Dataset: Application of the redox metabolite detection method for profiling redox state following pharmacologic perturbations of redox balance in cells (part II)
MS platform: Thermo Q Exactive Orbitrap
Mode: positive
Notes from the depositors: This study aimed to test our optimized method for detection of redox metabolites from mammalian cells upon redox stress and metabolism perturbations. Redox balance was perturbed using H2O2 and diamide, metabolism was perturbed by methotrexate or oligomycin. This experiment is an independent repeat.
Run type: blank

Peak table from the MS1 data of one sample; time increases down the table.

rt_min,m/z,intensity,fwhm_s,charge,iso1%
10.22,256.175,3.5e4,11,-,-
10.25,234.134,3.9e4,17,-,-
10.25,204.087,3.1e4,9,-,-
10.25,356.856,3.0e4,11,-,-
10.29,168.123,5.0e4,90,-,-
10.29,103.956,4.7e4,46,-,-
10.29,140.068,4.5e4,11,-,-
10.29,365.207,4.3e4,15,-,-
10.29,188.129,4.1e4,13,-,-
10.29,416.373,3.7e4,28,-,-
10.29,165.091,3.6e4,20,-,-
10.29,344.034,3.4e4,9,-,-
10.29,193.134,3.3e4,22,-,-
10.29,294.227,3.2e4,13,-,-
10.33,96.957,4.6e4,28,-,-
10.33,106.086,4.5e4,48,-,-
10.33,186.149,4.2e4,22,-,-
10.33,335.157,4.2e4,37,-,-
10.33,251.070,3.9e4,11,-,-
10.33,100.039,3.8e4,20,-,-
10.33,140.971,3.8e4,11,-,-
10.33,353.266,3.6e4,13,-,-
10.33,159.076,3.6e4,9,-,-
10.33,237.170,3.2e4,17,-,-
10.33,539.163,3.1e4,13,-,-
10.33,350.326,3.0e4,9,-,-
10.36,743.313,5.4e4,13,-,-
10.36,326.146,5.0e4,57,-,-
10.36,91.054,3.8e4,20,-,-
10.36,87.044,3.7e4,11,-,-
10.36,157.097,3.7e4,26,-,-
10.40,115.095,4.9e4,96,-,-
10.40,835.351,4.5e4,9,-,-
10.40,180.159,4.1e4,15,-,-
10.40,183.138,4.0e4,59,-,-
10.40,156.981,3.5e4,11,-,-
10.40,186.113,3.4e4,9,-,-
10.40,214.180,2.9e4,11,-,-
10.44,752.314,5.0e4,9,-,-
10.44,546.794,4.8e4,46,-,-
10.44,125.036,4.7e4,66,-,-
10.44,760.220,4.5e4,26,-,-
10.44,206.089,4.4e4,33,-,-
10.44,257.149,4.3e4,33,-,-
10.44,336.105,3.9e4,11,-,-
10.44,211.133,3.4e4,11,-,-
10.44,236.222,3.3e4,9,-,-
10.47,365.105,4.9e4,35,-,-
10.47,200.173,4.9e4,35,-,-
10.47,212.165,4.2e4,50,-,-
10.47,664.461,3.9e4,11,-,-
10.47,727.305,3.9e4,13,-,-
10.47,109.101,3.9e4,28,-,-
10.47,362.023,3.9e4,22,-,-
10.47,724.303,3.9e4,9,-,-
10.47,224.164,3.5e4,17,-,-
10.47,135.080,3.5e4,20,-,-
10.51,202.069,4.4e4,22,-,-
10.51,215.094,3.9e4,39,-,-
10.51,116.071,3.4e4,13,-,-
10.51,231.159,2.9e4,11,-,-
10.55,83.060,4.1e4,20,-,-
10.55,170.129,3.6e4,31,-,-
10.58,225.196,3.8e4,24,-,-
10.62,226.097,4.6e4,20,-,-
10.62,252.928,4.3e4,70,-,-
10.62,87.044,3.9e4,13,-,-
10.62,336.326,3.5e4,13,-,-
10.65,191.128,5.5e4,68,-,-
10.65,153.993,4.7e4,46,-,-
10.65,155.118,4.1e4,11,-,-
10.65,203.956,4.1e4,9,-,-
10.65,179.092,2.8e4,11,-,-
10.69,592.586,4.8e4,13,-,-
10.69,157.122,4.7e4,39,-,-
10.69,593.253,4.5e4,11,-,-
10.69,113.060,4.4e4,11,-,-
10.69,566.573,4.1e4,9,-,-
10.69,381.297,3.4e4,13,-,-
10.73,227.175,4.0e4,20,-,-
10.73,255.232,4.0e4,18,-,-
10.73,463.147,3.9e4,11,-,-
10.73,116.071,3.7e4,15,-,-
10.73,283.175,3.3e4,11,-,-
10.73,344.034,3.2e4,11,-,-
10.76,546.794,5.1e4,13,-,-
10.76,123.092,4.1e4,33,-,-
10.76,682.622,3.4e4,11,-,-
10.76,365.105,3.4e4,11,-,-
10.76,180.160,3.2e4,13,-,-
10.80,236.222,4.2e4,11,-,-
10.80,127.075,4.1e4,53,-,-
10.80,193.122,3.8e4,9,-,-
10.84,123.080,3.6e4,24,-,-
10.84,432.280,3.2e4,9,-,-
10.87,327.078,4.2e4,37,-,-
10.87,332.162,3.9e4,13,-,-
10.87,209.190,3.9e4,20,-,-
10.87,399.250,3.9e4,11,-,-
10.87,173.117,3.5e4,9,-,-
10.87,237.185,3.2e4,11,-,-
10.91,208.939,5.4e4,153,-,-
10.91,177.149,5.3e4,184,-,-
10.91,405.300,5.0e4,22,-,-
10.91,480.821,4.9e4,28,-,-
10.91,180.964,4.4e4,13,-,-
10.91,96.957,4.3e4,42,-,-
10.91,218.139,3.9e4,28,-,-
10.91,486.838,3.9e4,13,-,-
10.91,115.075,3.7e4,18,-,-
10.91,743.646,3.4e4,9,-,-
10.91,176.989,3.1e4,9,-,-
10.91,530.816,3.0e4,11,-,-
10.95,193.122,4.5e4,24,-,-
10.95,91.054,4.5e4,44,-,-
10.95,130.086,4.2e4,18,-,-
10.95,107.070,4.2e4,31,-,-
10.95,226.097,4.2e4,28,-,-
10.95,188.942,3.9e4,33,-,-
10.95,416.373,3.9e4,11,-,-
10.95,198.124,3.6e4,26,-,-
10.95,304.860,3.6e4,9,-,-
10.95,224.164,3.5e4,9,-,-
10.95,129.957,3.4e4,20,-,-
10.98,223.096,5.2e4,11,-,-
10.98,724.303,5.1e4,18,-,-
10.98,178.131,4.7e4,33,-,-
10.98,374.063,4.6e4,42,-,-
10.98,109.101,4.2e4,20,-,-
10.98,223.064,3.9e4,20,-,-
10.98,170.118,3.9e4,42,-,-
11.02,753.316,4.7e4,9,-,-
11.02,136.112,4.5e4,37,-,-
11.02,197.117,4.3e4,13,-,-
11.02,140.068,4.3e4,11,-,-
11.02,223.169,4.2e4,9,-,-
11.02,222.911,3.9e4,18,-,-
11.02,183.138,3.8e4,11,-,-
11.02,294.227,3.4e4,9,-,-
11.02,255.232,3.2e4,13,-,-
11.06,227.175,4.6e4,13,-,-
11.06,488.358,3.6e4,13,-,-
11.06,156.102,3.4e4,9,-,-
11.06,135.080,3.2e4,15,-,-
11.06,117.102,3.0e4,9,-,-
11.09,162.100,3.1e4,9,-,-
11.09,156.981,2.8e4,9,-,-
11.13,682.290,4.7e4,11,-,-
11.13,202.069,3.3e4,13,-,-
11.17,230.175,4.7e4,68,-,-
11.17,186.149,4.3e4,15,-,-
11.17,480.821,4.2e4,9,-,-
11.17,251.200,4.1e4,22,-,-
11.17,157.086,3.7e4,42,-,-
11.17,157.122,3.4e4,13,-,-
11.17,165.091,3.0e4,11,-,-
11.20,200.173,5.1e4,15,-,-
11.20,156.138,5.0e4,79,-,-
11.20,257.149,4.9e4,26,-,-
11.20,221.074,4.2e4,42,-,-
11.20,296.051,3.9e4,18,-,-
11.20,405.300,3.5e4,31,-,-
11.20,238.898,2.9e4,11,-,-
11.24,592.921,5.1e4,11,-,-
11.24,752.313,4.9e4,26,-,-
11.24,136.112,4.8e4,13,-,-
11.24,756.317,4.8e4,11,-,-
11.24,123.080,4.3e4,18,-,-
11.24,326.851,4.1e4,20,-,-
11.24,365.207,4.0e4,22,-,-
11.24,332.162,3.8e4,9,-,-
11.24,164.128,3.2e4,13,-,-
11.24,200.165,3.2e4,15,-,-
11.24,193.134,3.0e4,9,-,-
11.24,620.436,2.8e4,11,-,-
11.27,166.107,5.2e4,74,-,-
11.27,733.642,4.9e4,13,-,-
11.27,131.086,4.5e4,13,-,-
11.27,432.280,4.1e4,13,-,-
11.27,218.949,4.0e4,15,-,-
11.27,160.097,3.7e4,18,-,-
11.27,259.190,3.7e4,28,-,-
11.27,255.232,3.7e4,20,-,-
11.27,107.070,3.6e4,13,-,-
11.31,304.175,5.0e4,24,-,-
11.31,438.378,4.1e4,15,-,-
11.31,227.175,4.0e4,26,-,-
11.35,229.235,5.2e4,35,-,-
11.35,752.646,4.3e4,20,3,124
11.35,206.089,4.3e4,48,-,-
11.35,168.123,4.0e4,11,-,-
11.35,188.942,3.7e4,11,-,-
11.38,621.263,5.4e4,18,-,-
11.38,139.017,5.0e4,11,-,-
11.38,326.146,3.9e4,13,-,-
11.38,91.054,3.8e4,18,-,-
11.38,123.092,3.5e4,9,-,-
11.38,307.083,3.3e4,13,-,-
11.38,180.102,3.3e4,15,-,-
11.38,304.860,3.2e4,9,-,-
